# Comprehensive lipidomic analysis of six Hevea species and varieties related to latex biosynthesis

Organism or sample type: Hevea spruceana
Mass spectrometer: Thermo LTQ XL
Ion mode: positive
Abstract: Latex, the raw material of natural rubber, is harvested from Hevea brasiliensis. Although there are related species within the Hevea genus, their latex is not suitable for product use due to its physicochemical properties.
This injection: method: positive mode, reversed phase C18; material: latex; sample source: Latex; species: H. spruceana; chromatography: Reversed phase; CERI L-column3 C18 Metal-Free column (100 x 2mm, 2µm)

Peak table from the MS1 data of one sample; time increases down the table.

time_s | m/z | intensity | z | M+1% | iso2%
849 | 231.2 | 2.3e3 | - | - | -
851 | 687.2 | 4.0e3 | - | - | -
851 | 489.3 | 3.7e3 | - | - | -
853 | 341.1 | 7.0e3 | - | - | -
853 | 299.1 | 6.4e3 | - | - | -
853 | 1003.3 | 2.5e3 | - | - | -
855 | 249.1 | 1.8e3 | - | - | -
856 | 883.3 | 3.2e3 | - | - | -
857 | 219.2 | 3.4e3 | - | - | -
857 | 738.2 | 2.6e3 | - | - | -
857 | 761.5 | 3.7e3 | - | - | -
858 | 519.2 | 3.8e3 | - | - | -
859 | 532.4 | 3.6e3 | - | - | -
862 | 221.1 | 4.0e3 | - | - | -
862 | 467.4 | 3.2e3 | - | - | -
862 | 1027.6 | 2.9e3 | - | - | -
865 | 499.3 | 4.9e3 | - | - | -
865 | 397.4 | 4.7e3 | - | - | -
865 | 209.1 | 4.6e3 | - | - | -
865 | 618.5 | 2.9e3 | - | - | -
871 | 1016.7 | 3.3e3 | - | - | -
871 | 807.2 | 3.0e3 | - | - | -
875 | 1129.9 | 6.2e3 | - | - | -
877 | 1259.6 | 5.5e3 | - | - | -
877 | 219.2 | 3.1e3 | - | - | -
879 | 612.5 | 5.5e3 | - | - | -
879 | 416.1 | 2.5e3 | - | - | -
880 | 497.2 | 4.3e3 | - | - | -
881 | 299.1 | 4.7e3 | - | - | -
881 | 513.3 | 4.1e3 | - | - | -
881 | 313.3 | 2.4e3 | - | - | -
881 | 504.1 | 2.2e3 | - | - | -
882 | 297.1 | 2.9e3 | - | - | -
882 | 415.0 | 6.8e3 | - | - | -
882 | 554.4 | 3.8e3 | - | - | -
884 | 687.2 | 2.9e3 | - | - | -
884 | 487.3 | 2.5e3 | - | - | -
887 | 341.1 | 6.0e3 | - | - | -
887 | 331.2 | 2.4e3 | - | - | -
891 | 677.4 | 5.7e3 | - | - | -
891 | 1146.6 | 2.5e3 | - | - | -
891 | 767.3 | 2.0e3 | - | - | -
891 | 225.1 | 2.0e3 | - | - | -
900 | 223.1 | 6.0e3 | - | - | -
900 | 792.2 | 4.0e3 | - | - | -
900 | 281.1 | 3.8e3 | - | - | -
900 | 372.1 | 2.4e3 | - | - | -
904 | 791.2 | 3.9e3 | - | - | -
904 | 209.1 | 3.7e3 | - | - | -
906 | 219.1 | 3.0e3 | - | - | -
907 | 313.3 | 3.0e3 | - | - | -
909 | 231.2 | 3.9e3 | - | - | -
909 | 519.2 | 3.1e3 | - | - | -
912 | 205.1 | 6.0e3 | - | - | -
912 | 203.1 | 5.1e3 | - | - | -
916 | 341.1 | 6.1e3 | - | - | -
916 | 445.1 | 4.4e3 | - | - | -
916 | 762.3 | 3.7e3 | - | - | -
916 | 430.1 | 1.9e3 | - | - | -
929 | 341.1 | 5.8e3 | - | - | -
933 | 888.5 | 5.6e3 | 1 | 61 | -
933 | 790.4 | 4.6e3 | - | - | -
935 | 871.5 | 6.6e3 | - | - | -
935 | 519.2 | 5.7e3 | - | - | -
935 | 647.4 | 4.8e3 | - | - | -
935 | 710.5 | 3.6e3 | - | - | -
938 | 699.2 | 1.8e3 | - | - | -
940 | 670.5 | 4.5e3 | - | - | -
942 | 341.1 | 5.7e3 | - | - | -
944 | 359.0 | 5.2e3 | - | - | -
948 | 961.6 | 4.9e3 | - | - | -
948 | 411.3 | 4.1e3 | - | - | -
948 | 790.4 | 3.2e3 | - | - | -
952 | 687.2 | 2.1e3 | - | - | -
956 | 698.2 | 5.2e3 | - | - | -
959 | 597.4 | 4.3e3 | - | - | -
959 | 744.6 | 3.2e3 | - | - | -
959 | 209.1 | 3.0e3 | - | - | -
959 | 225.0 | 2.5e3 | - | - | -
959 | 313.3 | 2.2e3 | - | - | -
959 | 1303.2 | 2.2e3 | - | - | -
961 | 341.1 | 6.2e3 | - | - | -
961 | 503.1 | 6.0e3 | 1 | 34 | -
961 | 281.1 | 4.5e3 | - | - | -
964 | 223.1 | 5.2e3 | - | - | -
964 | 807.2 | 4.2e3 | - | - | -
968 | 986.6 | 4.8e3 | 1 | 68 | -
968 | 1231.8 | 2.7e3 | - | - | -
968 | 1146.6 | 2.3e3 | - | - | -
969 | 991.6 | 6.6e3 | - | - | -
969 | 790.4 | 4.9e3 | - | - | -
969 | 883.2 | 4.7e3 | - | - | -
969 | 1228.8 | 4.2e3 | - | - | -
969 | 219.2 | 4.2e3 | - | - | -
969 | 870.7 | 3.3e3 | - | - | -
969 | 639.2 | 3.1e3 | - | - | -
969 | 745.3 | 4.0e3 | - | - | -
969 | 1004.3 | 2.8e3 | - | - | -
969 | 331.2 | 2.5e3 | - | - | -
969 | 908.6 | 2.3e3 | - | - | -
971 | 597.5 | 3.2e3 | - | - | -
971 | 215.5 | 1.3e3 | - | - | -
972 | 231.2 | 2.5e3 | - | - | -
973 | 427.2 | 4.3e3 | - | - | -
973 | 249.1 | 2.5e3 | - | - | -
973 | 751.6 | 6.6e3 | 1 | 57 | -
973 | 1129.9 | 5.7e3 | - | - | -
973 | 858.5 | 4.8e3 | 1 | 62 | -
973 | 884.3 | 3.3e3 | - | - | -
973 | 297.1 | 2.6e3 | - | - | -
973 | 416.0 | 2.4e3 | - | - | -
975 | 573.3 | 5.0e3 | - | - | -
975 | 223.1 | 4.4e3 | - | - | -
975 | 684.5 | 3.1e3 | - | - | -
980 | 341.1 | 6.1e3 | - | - | -
980 | 714.5 | 2.9e3 | - | - | -
980 | 532.4 | 2.8e3 | - | - | -
981 | 596.2 | 2.4e3 | - | - | -
981 | 725.5 | 2.3e3 | - | - | -
983 | 1182.8 | 6.2e3 | 1 | 82 | -
983 | 519.2 | 4.3e3 | - | - | -
984 | 359.0 | 5.1e3 | - | - | -
984 | 838.6 | 3.6e3 | - | - | -
984 | 547.4 | 2.5e3 | - | - | -
985 | 331.2 | 2.8e3 | - | - | -
987 | 701.5 | 3.5e3 | - | - | -
988 | 737.2 | 3.9e3 | - | - | -
989 | 756.5 | 4.9e3 | - | - | -
989 | 790.4 | 4.1e3 | - | - | -
989 | 221.1 | 3.9e3 | - | - | -
993 | 531.4 | 5.8e3 | - | - | -
993 | 225.0 | 3.2e3 | - | - | -
997 | 986.7 | 5.2e3 | - | - | -
1013 | 697.5 | 4.6e3 | - | - | -
1017 | 662.5 | 6.2e3 | - | - | -
1017 | 663.5 | 4.8e3 | - | - | -
1017 | 737.2 | 3.0e3 | - | - | -
1017 | 573.5 | 2.7e3 | - | - | -
1017 | 519.2 | 2.7e3 | - | - | -
1017 | 504.1 | 2.7e3 | - | - | -
1017 | 357.2 | 2.0e3 | - | - | -
1021 | 698.5 | 6.8e3 | - | - | -
1021 | 686.6 | 3.4e3 | - | - | -
1026 | 625.3 | 4.7e3 | - | - | -
1026 | 1254.8 | 4.4e3 | - | - | -
1026 | 415.1 | 4.2e3 | - | - | -
1026 | 993.5 | 4.1e3 | - | - | -
1026 | 658.5 | 3.3e3 | - | - | -
1026 | 225.0 | 2.3e3 | - | - | -
1026 | 249.1 | 2.3e3 | - | - | -
1026 | 231.2 | 2.0e3 | - | - | -
1030 | 812.6 | 4.0e3 | - | - | -
1034 | 209.1 | 4.1e3 | - | - | -
1034 | 1004.3 | 2.8e3 | - | - | -
1042 | 519.2 | 3.5e3 | - | - | -
1042 | 639.2 | 3.3e3 | - | - | -
1042 | 746.3 | 2.7e3 | - | - | -
1046 | 337.3 | 4.2e3 | - | - | -
1050 | 532.4 | 3.0e3 | - | - | -
1050 | 331.2 | 2.5e3 | - | - | -
1054 | 519.2 | 4.3e3 | - | - | -
1058 | 690.5 | 3.2e3 | - | - | -
1062 | 695.5 | 6.6e3 | - | - | -
1062 | 415.1 | 4.8e3 | - | - | -
1062 | 430.1 | 3.0e3 | - | - | -
1066 | 780.5 | 6.0e3 | - | - | -
1075 | 341.1 | 6.3e3 | - | - | -
1075 | 401.1 | 4.6e3 | - | - | -
1075 | 327.3 | 4.2e3 | - | - | -
1075 | 884.3 | 2.8e3 | - | - | -
1081 | 209.1 | 4.6e3 | - | - | -
1081 | 281.1 | 4.1e3 | - | - | -
1081 | 1259.6 | 6.0e3 | - | - | -
1081 | 393.0 | 2.5e3 | - | - | -
1094 | 359.0 | 6.2e3 | - | - | -
1094 | 331.2 | 2.8e3 | - | - | -
1096 | 563.5 | 4.8e3 | - | - | -
1096 | 808.2 | 2.8e3 | - | - | -
1099 | 687.2 | 2.4e3 | - | - | -
1099 | 487.3 | 2.2e3 | - | - | -
1102 | 1028.6 | 6.7e3 | 1 | 81 | -
1102 | 349.2 | 2.3e3 | - | - | -
1106 | 819.6 | 6.5e3 | - | - | -
1106 | 705.5 | 5.4e3 | - | - | -
1110 | 339.3 | 3.9e3 | - | - | -
1110 | 231.2 | 2.5e3 | - | - | -
1118 | 221.1 | 3.5e3 | - | - | -
1122 | 577.5 | 4.7e3 | - | - | -
1122 | 793.2 | 2.7e3 | - | - | -
1130 | 660.6 | 5.3e3 | - | - | -
1130 | 519.2 | 5.1e3 | - | - | -
1138 | 355.3 | 3.1e3 | - | - | -
1142 | 532.4 | 3.2e3 | - | - | -
1147 | 729.4 | 6.6e3 | - | - | -
1147 | 497.2 | 5.3e3 | - | - | -
1147 | 767.3 | 3.7e3 | - | - | -
1151 | 285.2 | 6.7e3 | - | - | -
1151 | 415.0 | 6.3e3 | - | - | -
1151 | 683.5 | 5.0e3 | - | - | -
1151 | 774.5 | 2.8e3 | - | - | -
1155 | 415.1 | 4.8e3 | - | - | -
1155 | 745.3 | 4.4e3 | - | - | -
1158 | 401.1 | 3.3e3 | - | - | -
1158 | 468.8 | 3.2e3 | - | - | -
1158 | 249.1 | 2.7e3 | - | - | -
1162 | 1004.3 | 5.7e3 | - | - | -
1162 | 1011.5 | 5.1e3 | - | - | -
1162 | 639.2 | 3.0e3 | - | - | -
1164 | 383.3 | 5.2e3 | - | - | -
1164 | 762.3 | 4.8e3 | - | - | -
1164 | 519.2 | 4.3e3 | - | - | -
1164 | 331.2 | 3.6e3 | - | - | -
1167 | 808.2 | 4.0e3 | - | - | -
1167 | 219.2 | 4.0e3 | - | - | -
1167 | 601.5 | 2.3e3 | - | - | -
1167 | 231.2 | 2.2e3 | - | - | -
1170 | 223.1 | 5.8e3 | - | - | -
1170 | 813.2 | 4.6e3 | - | - | -
1170 | 281.1 | 4.0e3 | - | - | -
1170 | 523.5 | 2.9e3 | - | - | -
1186 | 805.6 | 7.0e3 | - | - | -
1186 | 519.2 | 6.8e3 | - | - | -
1189 | 503.1 | 5.8e3 | - | - | -
1201 | 742.6 | 5.7e3 | - | - | -
1201 | 341.1 | 3.7e3 | - | - | -
1201 | 767.3 | 2.9e3 | - | - | -
1205 | 209.0 | 2.5e3 | - | - | -
1209 | 669.5 | 6.6e3 | - | - | -
1213 | 745.3 | 5.2e3 | - | - | -
1213 | 313.2 | 3.1e3 | - | - | -
1217 | 225.0 | 3.7e3 | - | - | -
1217 | 705.5 | 3.3e3 | - | - | -
1225 | 790.4 | 4.1e3 | - | - | -
1230 | 700.5 | 5.8e3 | - | - | -
1230 | 668.6 | 5.1e3 | - | - | -
1230 | 1079.3 | 3.4e3 | - | - | -
1230 | 1146.6 | 2.7e3 | - | - | -
1234 | 1011.5 | 5.4e3 | - | - | -
1234 | 537.5 | 3.8e3 | - | - | -
1238 | 1142.6 | 5.5e3 | - | - | -
1238 | 639.2 | 2.8e3 | - | - | -
1242 | 277.2 | 6.5e3 | - | - | -
1242 | 807.6 | 3.9e3 | - | - | -
1246 | 714.6 | 4.4e3 | - | - | -
1246 | 445.1 | 3.8e3 | - | - | -
1250 | 997.7 | 5.6e3 | - | - | -
1250 | 905.2 | 2.4e3 | - | - | -
1254 | 519.2 | 4.9e3 | - | - | -
1258 | 767.3 | 2.8e3 | - | - | -
1266 | 882.6 | 6.2e3 | - | - | -
1266 | 790.4 | 4.1e3 | - | - | -
1266 | 498.2 | 2.3e3 | - | - | -
1270 | 770.6 | 6.6e3 | - | - | -
1270 | 747.6 | 3.5e3 | - | - | -
1275 | 283.2 | 2.1e3 | - | - | -
1279 | 758.2 | 6.8e3 | - | - | -
1279 | 299.1 | 6.5e3 | - | - | -
1279 | 223.1 | 6.1e3 | - | - | -
1279 | 591.5 | 4.8e3 | - | - | -
1279 | 790.4 | 3.7e3 | - | - | -
1279 | 281.1 | 3.7e3 | - | - | -
1279 | 231.1 | 3.1e3 | - | - | -
1279 | 597.3 | 2.6e3 | - | - | -
1283 | 483.4 | 5.3e3 | - | - | -
1283 | 331.2 | 3.4e3 | - | - | -
1283 | 721.6 | 3.1e3 | - | - | -
1287 | 359.0 | 6.8e3 | - | - | -
1287 | 639.2 | 2.7e3 | - | - | -
1291 | 595.2 | 6.5e3 | - | - | -
1291 | 745.3 | 4.9e3 | - | - | -
1291 | 209.1 | 4.3e3 | - | - | -
1291 | 249.1 | 4.0e3 | - | - | -
1291 | 297.1 | 3.8e3 | - | - | -
1295 | 1260.6 | 2.6e3 | - | - | -
1299 | 219.2 | 5.0e3 | - | - | -
1303 | 763.4 | 5.3e3 | - | - | -
1303 | 790.4 | 3.9e3 | - | - | -
1303 | 427.1 | 3.0e3 | - | - | -
1303 | 1031.5 | 2.1e3 | - | - | -
1307 | 669.5 | 4.8e3 | - | - | -
1307 | 231.1 | 3.4e3 | - | - | -
1307 | 313.3 | 2.8e3 | - | - | -
1307 | 928.2 | 2.7e3 | - | - | -
1316 | 416.1 | 2.4e3 | - | - | -
1324 | 790.4 | 5.3e3 | 1 | 63 | -
1324 | 726.6 | 2.5e3 | - | - | -
1328 | 670.6 | 5.2e3 | - | - | -
1328 | 836.3 | 3.5e3 | - | - | -
1328 | 829.2 | 3.5e3 | - | - | -
1328 | 639.2 | 2.5e3 | - | - | -
1332 | 895.7 | 4.6e3 | - | - | -
1332 | 737.2 | 4.0e3 | - | - | -
1332 | 577.1 | 2.4e3 | - | - | -
1336 | 415.1 | 5.7e3 | - | - | -
1336 | 770.6 | 3.7e3 | - | - | -
1336 | 665.4 | 2.8e3 | - | - | -
1340 | 813.2 | 5.7e3 | - | - | -
1340 | 789.2 | 4.9e3 | - | - | -
1340 | 1079.3 | 4.5e3 | - | - | -
1344 | 519.2 | 5.1e3 | - | - | -
1348 | 415.0 | 6.6e3 | - | - | -
1352 | 639.2 | 3.0e3 | - | - | -
1352 | 504.1 | 2.3e3 | - | - | -
1356 | 876.6 | 5.5e3 | - | - | -
1361 | 996.8 | 6.5e3 | - | - | -
1361 | 666.6 | 5.2e3 | - | - | -
1361 | 1080.3 | 4.7e3 | - | - | -
1365 | 790.4 | 5.2e3 | - | - | -
1365 | 596.2 | 2.5e3 | - | - | -
1369 | 1005.3 | 3.2e3 | - | - | -
1373 | 337.3 | 6.4e3 | - | - | -
1373 | 927.2 | 5.5e3 | - | - | -
1373 | 532.4 | 5.1e3 | - | - | -
1373 | 487.3 | 4.2e3 | - | - | -
1377 | 975.3 | 3.9e3 | - | - | -
1377 | 297.1 | 3.3e3 | - | - | -
1381 | 299.1 | 5.6e3 | - | - | -
1381 | 281.1 | 4.9e3 | - | - | -
1381 | 209.1 | 4.5e3 | - | - | -
1385 | 814.2 | 3.3e3 | - | - | -
1389 | 927.8 | 5.6e3 | - | - | -
1423 | 503.1 | 6.5e3 | - | - | -
1427 | 299.1 | 6.0e3 | - | - | -
1427 | 596.2 | 3.6e3 | - | - | -
1431 | 297.1 | 4.6e3 | - | - | -
1439 | 488.4 | 6.3e3 | - | - | -
1439 | 683.6 | 4.6e3 | - | - | -
1439 | 203.1 | 2.9e3 | - | - | -
1443 | 790.4 | 5.3e3 | - | - | -
1443 | 789.2 | 4.9e3 | - | - | -
1443 | 1252.9 | 4.0e3 | - | - | -
1451 | 597.3 | 4.2e3 | - | - | -
1451 | 928.3 | 4.2e3 | - | - | -
1451 | 1003.8 | 3.6e3 | - | - | -
1451 | 1077.8 | 2.2e3 | - | - | -
1456 | 829.2 | 5.1e3 | - | - | -
1456 | 219.2 | 5.0e3 | - | - | -
1456 | 851.7 | 3.7e3 | - | - | -
1456 | 1025.3 | 3.2e3 | - | - | -
1456 | 431.2 | 2.3e3 | - | - | -
1468 | 700.6 | 5.9e3 | - | - | -
1468 | 666.6 | 4.5e3 | - | - | -
1468 | 809.2 | 3.6e3 | - | - | -
1468 | 504.1 | 2.9e3 | - | - | -
1468 | 251.1 | 2.3e3 | - | - | -
1472 | 413.3 | 4.1e3 | - | - | -
1472 | 487.3 | 3.6e3 | - | - | -
1476 | 683.6 | 5.1e3 | - | - | -
1476 | 793.2 | 4.9e3 | - | - | -
1476 | 1005.3 | 4.4e3 | - | - | -
1480 | 1254.9 | 6.5e3 | - | - | -
1480 | 205.2 | 4.1e3 | - | - | -
1480 | 591.5 | 3.7e3 | - | - | -
1484 | 1248.9 | 5.8e3 | - | - | -
1484 | 225.0 | 2.7e3 | - | - | -
1488 | 814.2 | 4.0e3 | - | - | -
1488 | 1012.5 | 3.2e3 | - | - | -
1492 | 519.2 | 5.7e3 | - | - | -
1492 | 949.7 | 5.0e3 | - | - | -
1500 | 907.7 | 6.9e3 | - | - | -
1500 | 1112.3 | 3.9e3 | - | - | -
1500 | 952.8 | 3.8e3 | - | - | -
1508 | 1260.6 | 5.2e3 | - | - | -
1508 | 489.1 | 3.9e3 | - | - | -
1508 | 1095.3 | 3.3e3 | - | - | -
1516 | 813.2 | 6.0e3 | - | - | -
1516 | 905.2 | 3.5e3 | - | - | -
1521 | 879.7 | 5.8e3 | - | - | -
1521 | 687.2 | 4.2e3 | - | - | -
1521 | 487.3 | 4.0e3 | - | - | -
1525 | 225.0 | 3.8e3 | - | - | -
1529 | 639.2 | 4.5e3 | - | - | -
1529 | 532.3 | 4.3e3 | - | - | -
1529 | 836.7 | 3.0e3 | - | - | -
1533 | 790.3 | 5.8e3 | - | - | -
1533 | 327.3 | 4.2e3 | - | - | -
1541 | 885.3 | 4.6e3 | - | - | -
1549 | 596.1 | 3.6e3 | - | - | -
1549 | 928.3 | 3.2e3 | - | - | -
1553 | 842.7 | 5.6e3 | - | - | -
1553 | 928.2 | 5.0e3 | - | - | -
1557 | 1059.8 | 4.7e3 | - | - | -
1561 | 663.6 | 6.3e3 | - | - | -
1561 | 1025.2 | 4.3e3 | - | - | -
1565 | 867.8 | 6.8e3 | - | - | -
1565 | 737.2 | 4.5e3 | - | - | -
1569 | 1082.9 | 4.3e3 | - | - | -
1573 | 790.3 | 5.5e3 | - | - | -
1573 | 746.4 | 3.6e3 | - | - | -
1577 | 968.8 | 4.1e3 | - | - | -
1581 | 789.2 | 6.7e3 | - | - | -
1589 | 875.7 | 6.4e3 | - | - | -
1589 | 1090.9 | 3.9e3 | - | - | -
1597 | 806.7 | 6.2e3 | - | - | -
1597 | 555.5 | 6.0e3 | - | - | -
1597 | 609.5 | 5.5e3 | - | - | -
1597 | 249.1 | 5.3e3 | - | - | -
1601 | 639.2 | 4.9e3 | - | - | -
1605 | 219.2 | 4.5e3 | - | - | -
1614 | 281.1 | 5.8e3 | - | - | -
